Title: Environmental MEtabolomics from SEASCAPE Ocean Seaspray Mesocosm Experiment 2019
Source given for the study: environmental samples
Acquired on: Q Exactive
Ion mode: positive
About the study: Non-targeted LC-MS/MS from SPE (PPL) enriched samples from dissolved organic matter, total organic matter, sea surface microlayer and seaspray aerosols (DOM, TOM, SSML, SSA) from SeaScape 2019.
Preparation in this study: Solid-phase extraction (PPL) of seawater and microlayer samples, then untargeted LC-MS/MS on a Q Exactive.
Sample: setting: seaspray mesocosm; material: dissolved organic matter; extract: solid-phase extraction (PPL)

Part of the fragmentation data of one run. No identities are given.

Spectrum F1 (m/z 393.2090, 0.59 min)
{"mzs": [393.2092, 134.8969, 130.1518, 391.3725, 281.8572, 329.7484, 360.0023, 266.0458, 162.9218, 143.0872, 56.9038, 149.9740], "intensities": [100.0, 7.5, 7.3, 7.1, 6.7, 6.5, 6.5, 6.3, 6.2, 6.2, 6.0, 6.0]}

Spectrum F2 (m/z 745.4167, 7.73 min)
{"mzs": [745.4164, 122.0700], "intensities": [100.0, 1.3]}

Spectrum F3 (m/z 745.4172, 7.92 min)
{"mzs": [745.4174, 122.0708], "intensities": [100.0, 0.7]}

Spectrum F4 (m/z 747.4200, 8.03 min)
{"mzs": [746.4208, 747.4232], "intensities": [100.0, 69.0]}

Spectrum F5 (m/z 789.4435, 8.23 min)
{"mzs": [789.4434], "intensities": [100.0]}

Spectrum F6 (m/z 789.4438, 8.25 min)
{"mzs": [789.4438], "intensities": [100.0]}

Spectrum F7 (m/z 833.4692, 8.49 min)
{"mzs": [833.4697, 825.6617], "intensities": [100.0, 0.5]}

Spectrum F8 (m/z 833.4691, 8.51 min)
{"mzs": [833.4689], "intensities": [100.0]}

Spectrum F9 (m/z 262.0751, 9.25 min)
{"mzs": [262.0753, 234.0804, 235.0834], "intensities": [100.0, 57.9, 4.8]}

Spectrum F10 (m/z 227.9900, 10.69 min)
{"mzs": [181.9889, 209.9835, 199.9993, 179.9934], "intensities": [100.0, 74.5, 6.1, 4.8]}

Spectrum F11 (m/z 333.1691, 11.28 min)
{"mzs": [333.1657, 287.1616, 315.1574, 255.1357, 269.1528, 227.1403, 273.1464, 161.0945, 157.0997, 287.0995, 297.1464, 231.0993, 163.0735, 173.0940, 161.0696, 213.1246, 315.1929, 288.1202], "intensities": [100.0, 31.8, 26.7, 23.6, 20.6, 19.6, 18.3, 18.1, 17.1, 16.9, 16.7, 16.2, 15.5, 15.5, 15.4, 15.2, 14.6, 14.0]}

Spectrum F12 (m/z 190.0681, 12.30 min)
{"mzs": [190.0664, 148.0214, 162.0371, 175.0449, 149.0292, 162.0901], "intensities": [100.0, 6.3, 5.9, 1.8, 1.0, 0.7]}

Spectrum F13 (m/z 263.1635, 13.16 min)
{"mzs": [218.1169, 246.1121, 190.1221, 204.0648, 249.1252, 204.1009, 246.1512, 235.9545, 120.0801, 228.1014, 148.0752, 176.0696], "intensities": [100.0, 52.3, 42.4, 31.9, 20.4, 16.7, 15.2, 13.8, 13.8, 13.7, 12.0, 11.7]}

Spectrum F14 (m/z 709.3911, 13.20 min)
{"mzs": [141.1020, 709.3915, 236.0683, 306.2428, 559.4174, 289.2153, 615.4089], "intensities": [100.0, 45.8, 12.9, 11.9, 11.1, 6.7, 5.2]}

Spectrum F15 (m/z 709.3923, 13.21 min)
{"mzs": [141.1020, 709.3918, 306.2428, 236.0681, 559.4223, 289.2150, 615.4044], "intensities": [100.0, 50.1, 12.5, 12.3, 10.6, 6.0, 4.3]}

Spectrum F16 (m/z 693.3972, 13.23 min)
{"mzs": [141.1020, 693.3979, 290.2474, 543.4270, 272.2372, 236.0676, 255.2116, 599.4128, 553.2972], "intensities": [100.0, 78.4, 18.5, 17.3, 15.1, 13.5, 5.9, 5.0, 4.4]}

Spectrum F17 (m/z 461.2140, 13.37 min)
{"mzs": [461.2133, 231.2506, 230.2474, 375.1404, 232.2530, 389.2502, 129.0517, 109.1003, 135.0798, 345.1296, 243.1357, 163.1106, 443.2919, 229.1203], "intensities": [100.0, 20.4, 14.6, 14.0, 5.4, 3.9, 3.3, 1.5, 1.3, 1.2, 1.2, 1.0, 1.0, 0.8]}

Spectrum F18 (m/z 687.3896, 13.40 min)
{"mzs": [687.3892, 569.3104, 141.1016, 230.2459, 156.1006, 285.1208, 84.8661, 119.0616, 583.0746], "intensities": [100.0, 14.6, 13.4, 11.9, 8.2, 5.2, 4.3, 3.3, 3.3]}

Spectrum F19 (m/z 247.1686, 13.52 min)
{"mzs": [211.1474, 157.1007, 159.1163, 199.1476, 155.0851, 247.1671, 229.1579, 131.0851, 169.1008, 81.0685, 183.1162, 201.1630, 133.1006, 105.0695, 145.1007, 143.0851, 107.0852, 119.0851], "intensities": [100.0, 69.1, 66.5, 58.9, 58.8, 56.8, 47.5, 41.3, 34.6, 29.9, 24.9, 23.2, 22.4, 22.1, 21.6, 21.4, 18.5, 16.0]}

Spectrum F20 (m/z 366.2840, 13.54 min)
{"mzs": [360.0005], "intensities": [100.0]}

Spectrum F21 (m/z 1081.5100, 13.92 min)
{"mzs": [568.3659, 569.3685, 567.3626, 550.3558, 549.3516, 551.3533, 205.0958, 115.0381, 127.0381, 133.0485, 249.0849, 161.0699], "intensities": [100.0, 93.9, 83.1, 7.4, 6.4, 5.6, 5.5, 5.0, 5.0, 5.0, 4.5, 4.3]}

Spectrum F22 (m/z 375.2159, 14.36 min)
{"mzs": [375.2103, 233.1160, 169.1004, 147.0795, 187.1109, 159.1160, 283.1664, 203.1057, 107.0848, 131.0845, 215.1047, 201.1263, 149.0952, 357.2309, 119.0843, 161.0950, 227.1405, 331.2225], "intensities": [100.0, 32.7, 23.0, 22.1, 18.8, 18.3, 17.3, 16.8, 16.6, 16.3, 16.0, 15.8, 15.1, 14.5, 14.4, 14.3, 13.6, 13.4]}

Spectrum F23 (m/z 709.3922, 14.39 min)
{"mzs": [141.1020, 709.3927, 559.4213, 306.2424, 236.0683, 289.2151, 635.3858], "intensities": [100.0, 55.0, 26.4, 15.3, 11.3, 6.7, 4.1]}

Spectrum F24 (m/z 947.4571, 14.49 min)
{"mzs": [567.3631, 568.3665, 549.3528, 205.0969, 161.0707, 249.0865, 133.0494, 127.0388, 309.1069], "intensities": [100.0, 14.1, 13.8, 13.5, 6.7, 5.8, 4.4, 4.2, 4.0]}

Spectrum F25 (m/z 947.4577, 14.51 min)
{"mzs": [567.3626, 549.3522, 205.0967, 568.3674, 161.0706, 249.0867, 127.0388, 133.0493], "intensities": [100.0, 15.5, 14.2, 8.5, 5.7, 5.5, 5.4, 4.7]}

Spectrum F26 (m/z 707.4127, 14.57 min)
{"mzs": [707.4144, 272.2365, 141.1020, 304.2630, 236.0668, 567.3179, 557.4365, 535.2949, 100.0745, 255.2089, 412.3285, 613.4306, 229.1934, 675.3794, 145.0999, 149.1316, 207.0619, 288.1200], "intensities": [100.0, 55.4, 35.7, 25.9, 13.2, 12.5, 12.3, 11.8, 7.5, 6.6, 6.2, 6.2, 5.7, 4.5, 4.5, 4.4, 4.0, 3.3]}

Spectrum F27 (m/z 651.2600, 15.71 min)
{"mzs": [337.1234, 336.1201, 338.1259], "intensities": [100.0, 70.6, 65.1]}

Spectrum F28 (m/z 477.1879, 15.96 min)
{"mzs": [361.1037, 477.1871, 199.1447, 347.1958, 268.1541, 403.2586, 304.2247], "intensities": [100.0, 93.4, 9.3, 5.5, 5.0, 4.3, 4.2]}

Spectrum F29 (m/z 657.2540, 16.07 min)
{"mzs": [525.2098, 539.2280, 511.2330, 570.2471, 597.2334, 512.2372, 553.2441, 535.2335, 495.2403, 526.2054, 540.2302, 537.2075, 536.2390, 510.2243, 571.2495, 467.2456, 558.2515, 585.2688], "intensities": [100.0, 87.4, 58.9, 39.3, 23.3, 14.0, 13.5, 12.7, 11.6, 11.3, 10.4, 9.2, 9.0, 7.4, 5.8, 5.2, 5.1, 4.6]}

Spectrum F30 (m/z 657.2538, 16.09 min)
{"mzs": [525.2097, 539.2277, 511.2329, 570.2460, 526.2096, 540.2308, 512.2369, 597.2330, 536.2386, 535.2328, 571.2503, 553.2424, 495.2381, 598.2357, 537.2057, 510.2249, 558.2447, 538.2155], "intensities": [100.0, 85.4, 60.5, 34.7, 29.6, 26.8, 25.8, 22.4, 13.1, 12.0, 10.6, 10.4, 10.0, 9.2, 7.0, 6.3, 5.4, 4.5]}

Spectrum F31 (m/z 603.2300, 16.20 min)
{"mzs": [559.2437, 523.2225, 515.2523, 541.2328, 497.2423, 557.2350, 558.2395, 513.2448, 471.1924], "intensities": [100.0, 29.9, 20.9, 13.4, 8.8, 7.1, 6.3, 4.4, 4.2]}

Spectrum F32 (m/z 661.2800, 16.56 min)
{"mzs": [574.2675, 601.2532, 501.2399, 487.2247, 529.2697, 539.2528, 557.2646, 573.2624, 583.2460, 513.2375, 502.2479, 500.2383, 406.2022, 486.2240, 528.2647, 405.2019, 543.2475, 572.2601], "intensities": [100.0, 52.1, 38.3, 33.7, 32.8, 32.3, 30.4, 30.2, 22.6, 22.5, 22.1, 20.0, 18.5, 14.9, 14.1, 12.5, 12.1, 11.3]}

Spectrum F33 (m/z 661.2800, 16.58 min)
{"mzs": [574.2675, 601.2552, 501.2414, 573.2620, 529.2713, 539.2555, 487.2221, 557.2648, 502.2445, 513.2351, 583.2454, 405.1997, 500.2354, 543.2496, 486.2211, 406.2018, 528.2243, 559.2466], "intensities": [100.0, 52.0, 37.5, 33.7, 33.6, 33.6, 32.3, 29.4, 27.7, 19.5, 19.5, 17.4, 15.8, 14.2, 13.9, 12.7, 12.7, 12.4]}

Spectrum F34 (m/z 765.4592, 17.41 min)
{"mzs": [693.4377, 621.4154, 765.4607, 393.0254, 403.2316, 614.9073, 600.0430, 262.7834, 454.3435, 54.0366, 88.0909, 515.2815, 493.0124, 170.1313, 148.1285, 419.9877, 74.9773, 90.9501], "intensities": [100.0, 46.6, 25.8, 6.9, 6.8, 6.3, 6.2, 6.2, 6.2, 5.9, 5.7, 5.7, 5.6, 5.6, 5.6, 5.5, 5.3, 5.3]}

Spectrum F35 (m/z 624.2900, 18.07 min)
{"mzs": [526.3113, 508.3008, 156.1018, 434.2633, 452.2731, 490.2905, 525.3169, 184.0731, 110.0962], "intensities": [100.0, 37.1, 22.9, 10.3, 9.7, 8.8, 6.0, 5.6, 4.3]}

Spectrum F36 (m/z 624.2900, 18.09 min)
{"mzs": [526.3115, 508.3010, 156.1018, 452.2733, 434.2639, 490.2906, 184.0734], "intensities": [100.0, 35.3, 19.7, 12.2, 9.1, 9.1, 6.1]}

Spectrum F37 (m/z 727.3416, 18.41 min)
{"mzs": [727.3416, 611.3014, 353.1564, 481.2393, 567.2681, 295.1149, 683.3487, 612.3031, 354.1589, 575.2801, 507.2552, 482.2421, 384.8090, 357.7722, 96.9164, 56.0526, 73.9775, 60.0899], "intensities": [100.0, 31.3, 27.8, 19.3, 9.2, 7.2, 7.0, 3.9, 3.6, 3.2, 2.0, 2.0, 1.9, 1.9, 1.9, 1.9, 1.9, 1.9]}

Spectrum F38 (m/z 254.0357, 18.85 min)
{"mzs": [173.1197, 254.0360, 158.0963, 131.0728], "intensities": [100.0, 70.3, 20.7, 4.4]}

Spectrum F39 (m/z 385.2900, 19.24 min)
{"mzs": [385.2922, 324.3277, 95.0849, 203.1990, 208.8422, 292.1296, 370.1150, 382.4317, 208.1242, 57.9637, 76.9175], "intensities": [100.0, 1.7, 1.4, 1.0, 0.9, 0.9, 0.9, 0.9, 0.9, 0.9, 0.8]}

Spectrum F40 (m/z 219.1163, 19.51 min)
{"mzs": [219.1166, 187.0866, 204.0923, 203.1426, 159.1167, 173.1324, 145.1013, 201.1638, 186.0787], "intensities": [100.0, 1.9, 1.8, 1.7, 1.0, 0.8, 0.7, 0.5, 0.5]}

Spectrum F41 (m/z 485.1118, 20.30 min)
{"mzs": [485.1104, 190.0638, 267.7557, 95.0849, 329.2106, 290.1542, 381.7863, 227.1076, 102.9117, 123.9627, 59.0034, 57.9914], "intensities": [100.0, 5.9, 5.6, 5.3, 5.3, 5.0, 4.9, 4.8, 4.8, 4.6, 4.4, 4.3]}

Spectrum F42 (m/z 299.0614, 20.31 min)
{"mzs": [281.1887, 173.0953, 145.1012, 122.0705, 239.1781, 239.1413, 171.1165, 95.0850, 199.1117, 225.1264, 215.1071, 263.1783, 243.1361, 143.0846, 271.1060, 123.1166, 131.0927, 253.1954], "intensities": [100.0, 92.4, 76.4, 66.6, 64.3, 56.4, 55.2, 49.7, 49.0, 46.3, 44.1, 43.6, 43.2, 36.1, 34.5, 32.2, 32.1, 32.0]}

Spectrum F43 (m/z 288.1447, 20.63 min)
{"mzs": [175.0423, 193.0528, 209.0478, 189.0579, 191.0372, 187.0423, 173.0266, 288.1422, 205.0532, 216.0688, 207.0318, 207.0685, 91.0571, 249.0971, 149.0444, 195.0323, 232.0645, 151.0239], "intensities": [100.0, 86.8, 78.0, 73.0, 65.6, 50.5, 22.6, 12.4, 12.3, 10.8, 9.9, 9.8, 9.7, 8.9, 8.0, 6.5, 6.3, 5.7]}

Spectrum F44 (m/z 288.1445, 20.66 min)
{"mzs": [175.0421, 193.0527, 288.1455, 209.0476, 189.0578, 191.0370, 187.0421, 173.0265, 91.0567, 207.0672, 216.0682, 283.0124, 273.1250, 249.0966, 184.8142, 272.7643, 55.9097], "intensities": [100.0, 90.2, 89.9, 85.4, 78.8, 77.9, 63.1, 28.6, 16.9, 12.2, 11.3, 9.3, 8.0, 7.1, 6.7, 6.3, 5.5]}

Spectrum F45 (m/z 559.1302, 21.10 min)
{"mzs": [559.1304, 355.0718, 105.9278, 358.0518, 437.9862, 356.0735, 454.3990, 215.1807, 61.9705, 383.0709, 413.0601, 479.7070, 145.1791, 106.8722], "intensities": [100.0, 4.4, 3.5, 2.8, 2.8, 2.7, 2.7, 2.6, 2.5, 2.5, 2.4, 2.4, 2.3, 2.3]}

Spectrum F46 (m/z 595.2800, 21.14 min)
{"mzs": [595.2812, 535.2601, 534.2580, 462.2330, 533.2537, 463.2379, 507.2256, 461.2278, 536.2668, 567.2879, 494.2576], "intensities": [100.0, 95.6, 23.0, 10.7, 7.8, 7.4, 6.4, 6.1, 5.4, 4.6, 4.0]}

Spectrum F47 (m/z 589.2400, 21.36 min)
{"mzs": [589.2430, 513.2274, 485.2323, 529.2222, 545.2539, 484.2247, 512.2165, 486.2402, 483.2158, 457.2373, 502.2358, 528.2106, 514.2366, 501.2244, 544.2411, 489.2265, 530.2261, 546.2619], "intensities": [100.0, 93.5, 73.3, 54.0, 46.3, 42.3, 32.3, 30.1, 25.7, 19.3, 17.8, 17.4, 16.3, 12.8, 12.4, 10.9, 9.6, 8.6]}

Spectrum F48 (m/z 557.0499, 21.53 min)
{"mzs": [275.0250, 196.9954, 198.9937, 273.0268, 194.1089, 283.1322, 222.1034, 165.0686, 179.0850, 219.1158, 265.1195, 237.1265, 149.0954, 369.4185, 383.7924, 388.2256, 432.5151, 78.8901], "intensities": [100.0, 90.6, 89.8, 87.0, 41.6, 40.5, 22.7, 16.4, 14.4, 12.4, 11.9, 7.1, 6.3, 6.2, 6.1, 5.9, 5.8, 5.7]}

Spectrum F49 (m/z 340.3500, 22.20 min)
{"mzs": [340.3511, 305.3094, 323.3192, 83.0846, 84.0878, 98.1034, 122.1033, 95.0847, 149.1313, 121.1002, 97.1004, 69.0693, 150.1343, 107.0842, 154.1299, 81.0689, 111.1156, 112.1197], "intensities": [100.0, 27.2, 25.3, 24.9, 23.9, 22.6, 21.8, 20.3, 19.1, 18.1, 17.4, 15.8, 14.7, 14.4, 14.1, 14.0, 13.8, 13.1]}

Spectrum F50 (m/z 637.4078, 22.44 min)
{"mzs": [379.1884, 303.1902, 637.4063, 397.1997], "intensities": [100.0, 34.8, 12.6, 5.2]}

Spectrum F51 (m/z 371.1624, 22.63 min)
{"mzs": [371.1635, 89.0595, 285.0092, 91.0570, 255.0847, 268.9787, 126.9520, 262.0233, 279.0785, 122.9311, 158.1489, 71.0927, 273.9868, 162.0024, 227.2864, 168.0625, 52.9966], "intensities": [100.0, 5.8, 5.0, 4.3, 4.2, 3.5, 2.6, 2.6, 2.5, 2.2, 2.2, 2.2, 2.2, 2.2, 2.1, 2.1, 1.9]}

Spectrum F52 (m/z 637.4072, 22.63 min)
{"mzs": [379.1884, 303.1901, 637.4066, 397.1996], "intensities": [100.0, 38.4, 13.5, 6.2]}

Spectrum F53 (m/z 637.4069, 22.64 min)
{"mzs": [379.1884, 303.1902, 637.4088, 397.2007], "intensities": [100.0, 36.9, 11.9, 6.2]}

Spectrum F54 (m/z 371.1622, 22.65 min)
{"mzs": [371.1649, 91.0569, 285.0084, 133.0846, 89.0594, 255.0824, 108.1266, 109.0584, 154.9766, 364.2334, 104.1046], "intensities": [100.0, 17.2, 7.9, 4.6, 4.4, 4.3, 4.0, 3.9, 3.8, 3.5, 3.4]}

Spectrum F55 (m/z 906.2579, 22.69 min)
{"mzs": [359.0282, 299.0613, 239.0943, 167.0552, 225.0428, 91.0570, 285.0085, 355.0682, 149.0448, 418.9940, 303.0198, 221.0840, 227.0220, 344.9753, 73.0467, 281.0510, 342.9970, 268.9782], "intensities": [100.0, 90.0, 70.6, 57.7, 46.3, 35.9, 31.6, 26.9, 19.1, 17.2, 17.0, 16.3, 15.3, 14.4, 11.4, 11.0, 10.2, 9.8]}

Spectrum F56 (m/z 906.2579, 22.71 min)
{"mzs": [359.0281, 299.0613, 239.0947, 167.0551, 225.0427, 91.0572, 285.0096, 149.0449, 355.0698, 344.9768, 303.0204, 418.9953, 221.0838, 227.0219, 281.0519, 342.9947, 268.9771, 341.0178], "intensities": [100.0, 87.7, 66.2, 51.3, 44.4, 39.6, 30.6, 21.4, 21.1, 20.1, 15.1, 13.9, 13.5, 13.3, 10.3, 9.6, 8.7, 8.6]}

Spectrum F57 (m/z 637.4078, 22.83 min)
{"mzs": [379.1884, 303.1902, 637.4066, 397.1974], "intensities": [100.0, 42.9, 16.6, 6.4]}

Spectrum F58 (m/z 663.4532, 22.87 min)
{"mzs": [495.2651, 439.2026, 383.1403, 551.3281, 327.0774], "intensities": [100.0, 72.5, 26.5, 5.1, 4.6]}

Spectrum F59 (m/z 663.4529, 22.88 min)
{"mzs": [495.2658, 439.2031, 383.1406, 496.2697, 440.2071, 551.3289, 327.0786], "intensities": [100.0, 83.9, 29.1, 11.3, 6.4, 5.8, 4.3]}

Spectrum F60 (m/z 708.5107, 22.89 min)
{"mzs": [495.2652, 439.2027, 551.3276, 383.1390], "intensities": [100.0, 35.0, 20.8, 6.1]}

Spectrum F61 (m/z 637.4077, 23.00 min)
{"mzs": [379.1887, 303.1905, 637.4089, 397.1983], "intensities": [100.0, 38.5, 16.4, 7.1]}

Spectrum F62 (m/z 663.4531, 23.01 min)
{"mzs": [495.2655, 439.2028, 383.1405, 551.3283, 327.0789], "intensities": [100.0, 75.8, 26.5, 5.7, 4.6]}

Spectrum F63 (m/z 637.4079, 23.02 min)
{"mzs": [379.1886, 303.1902, 637.4060, 397.1975], "intensities": [100.0, 38.4, 15.5, 5.4]}

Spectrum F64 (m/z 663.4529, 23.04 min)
{"mzs": [495.2654, 439.2029, 383.1403, 551.3286, 327.0788], "intensities": [100.0, 78.4, 27.9, 5.9, 4.7]}

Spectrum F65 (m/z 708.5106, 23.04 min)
{"mzs": [495.2655, 439.2033, 551.3275, 236.1503, 383.1394], "intensities": [100.0, 36.2, 20.8, 7.1, 5.1]}

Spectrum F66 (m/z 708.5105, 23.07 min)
{"mzs": [495.2649, 439.2019, 551.3278, 236.1488, 472.3598, 383.1404], "intensities": [100.0, 33.0, 17.7, 11.6, 7.0, 6.3]}

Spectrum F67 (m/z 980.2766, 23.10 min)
{"mzs": [299.0617, 359.0287, 167.0551, 239.0947, 225.0428, 344.9769, 285.0094, 91.0572, 149.0449, 355.0690, 227.0222, 221.0836, 281.0523, 303.0208, 283.0306, 341.0160, 73.0466, 418.9971], "intensities": [100.0, 70.2, 58.6, 45.5, 41.7, 27.5, 26.9, 26.5, 18.4, 14.5, 13.5, 10.7, 10.2, 9.4, 8.9, 8.7, 8.0, 5.5]}

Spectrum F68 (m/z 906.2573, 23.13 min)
{"mzs": [359.0276, 299.0612, 239.0942, 225.0423, 167.0552, 91.0570, 285.0092, 344.9753, 418.9953, 355.0702, 149.0443, 303.0189, 268.9755, 221.0825, 227.0200, 281.0497, 342.9957, 149.9899], "intensities": [100.0, 83.1, 56.9, 47.4, 47.2, 32.5, 30.6, 21.1, 20.6, 20.6, 20.4, 19.2, 15.3, 15.0, 12.0, 11.4, 11.0, 6.6]}

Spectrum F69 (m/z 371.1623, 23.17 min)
{"mzs": [371.1640, 91.0569, 89.0595, 285.0090, 255.0816, 68.8846, 117.8346, 297.7308, 102.0379, 70.0566, 122.8744, 269.1369, 86.9232, 84.8680, 110.0884, 53.9140], "intensities": [100.0, 14.6, 10.1, 8.6, 6.3, 6.2, 6.0, 5.4, 5.3, 5.3, 5.3, 5.2, 5.2, 5.0, 4.8, 4.8]}

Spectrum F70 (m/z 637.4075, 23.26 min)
{"mzs": [379.1885, 303.1901, 637.4088, 397.2000], "intensities": [100.0, 36.3, 14.9, 4.9]}

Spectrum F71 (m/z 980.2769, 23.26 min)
{"mzs": [299.0612, 359.0280, 167.0550, 239.0945, 225.0430, 91.0571, 344.9769, 149.0445, 355.0709, 285.0090, 227.0191, 268.9763, 303.0175, 281.0495, 221.0835, 73.0461, 418.9890, 342.9940], "intensities": [100.0, 84.0, 60.2, 58.3, 47.4, 33.9, 25.4, 25.3, 19.5, 19.0, 14.4, 13.6, 12.9, 11.4, 11.4, 8.5, 8.5, 7.9]}

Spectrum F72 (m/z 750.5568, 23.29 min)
{"mzs": [327.0772, 453.2184, 579.3574, 71.0852, 85.1002, 705.4938, 715.1336], "intensities": [100.0, 95.1, 43.2, 13.0, 7.5, 7.3, 4.2]}

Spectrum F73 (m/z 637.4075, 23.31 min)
{"mzs": [379.1880, 303.1899, 637.4061, 397.1969], "intensities": [100.0, 41.9, 19.2, 6.8]}

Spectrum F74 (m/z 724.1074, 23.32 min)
{"mzs": [259.0106, 277.0209, 225.0425, 299.0609, 223.0629, 240.9998, 467.0154, 223.0335, 392.9941, 227.0210, 344.9753, 186.9698, 359.0273, 281.0509, 149.0145, 282.0254, 452.9587, 167.0539], "intensities": [100.0, 92.5, 87.3, 82.2, 61.0, 54.2, 27.7, 22.3, 20.0, 19.1, 18.9, 13.5, 11.0, 11.0, 10.6, 9.7, 9.2, 7.4]}
